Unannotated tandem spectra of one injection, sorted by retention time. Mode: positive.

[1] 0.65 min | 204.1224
Product m/z: 85.028,127.076,129.110,138.064,143.990,144.022,144.100,145.046,145.055,151.072,169.960,174.004,186.071,186.123,187.092,187.138,204.124
relative abundance: 93,47,47,47,47,47,47,93,93,47,47,47,47,47,47,47,999

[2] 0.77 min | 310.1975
Product m/z: 59.049,85.028,251.128,293.195,293.229,294.932,310.198
relative abundance: 49,98,152,98,49,49,999

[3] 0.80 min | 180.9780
Product m/z: 96.996,98.971,98.974,98.977,98.987,139.995,139.998,140.003,180.974,180.980
relative abundance: 98,201,401,602,152,98,348,700,700,999

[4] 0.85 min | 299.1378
Product m/z: 280.922,299.134,299.139
relative abundance: 67,999,587

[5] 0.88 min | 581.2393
Product m/z: 253.097,283.100,283.105,283.110,295.109,581.231,581.241
relative abundance: 89,226,226,271,182,635,999

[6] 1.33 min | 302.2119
Product m/z: 165.162,189.156,207.173,285.174,285.179,285.210,285.232,285.248,291.696,302.209
relative abundance: 244,244,244,500,378,378,244,122,122,999

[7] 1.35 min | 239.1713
Product m/z: 89.059,89.064,133.084,133.088,194.928,197.112,197.135
relative abundance: 392,607,607,999,803,392,392

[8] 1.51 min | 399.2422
Product m/z: 59.064,299.161,399.239,399.248
relative abundance: 333,196,392,999

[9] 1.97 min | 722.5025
Product m/z: 492.877,529.385,629.907,630.737,630.840,640.722,660.246,660.856,661.012,661.063,661.524,705.475,722.498,722.505,722.513
relative abundance: 47,47,47,47,47,47,47,47,47,47,47,93,523,999,430

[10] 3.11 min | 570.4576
Product m/z: 59.062,508.892,510.318,553.421,570.455,570.465
relative abundance: 42,42,42,174,783,999

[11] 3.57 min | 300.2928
Product m/z: 89.060,133.085,133.089,265.249,283.175,283.182,283.201,283.292,286.236,300.295
relative abundance: 85,85,132,85,999,565,85,42,42,391

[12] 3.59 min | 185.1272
Product m/z: 57.072,84.079,84.087,126.093,143.124
relative abundance: 322,645,999,999,645

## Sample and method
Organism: Homo sapiens
Preparation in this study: Plasma lipid extraction; UPLC (ACQUITY H-Class) coupled to TripleTOF 5600 mass spectrometer.
Clinical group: cervical intraepithelial neoplasia grade 2/3
Material: plasma
Data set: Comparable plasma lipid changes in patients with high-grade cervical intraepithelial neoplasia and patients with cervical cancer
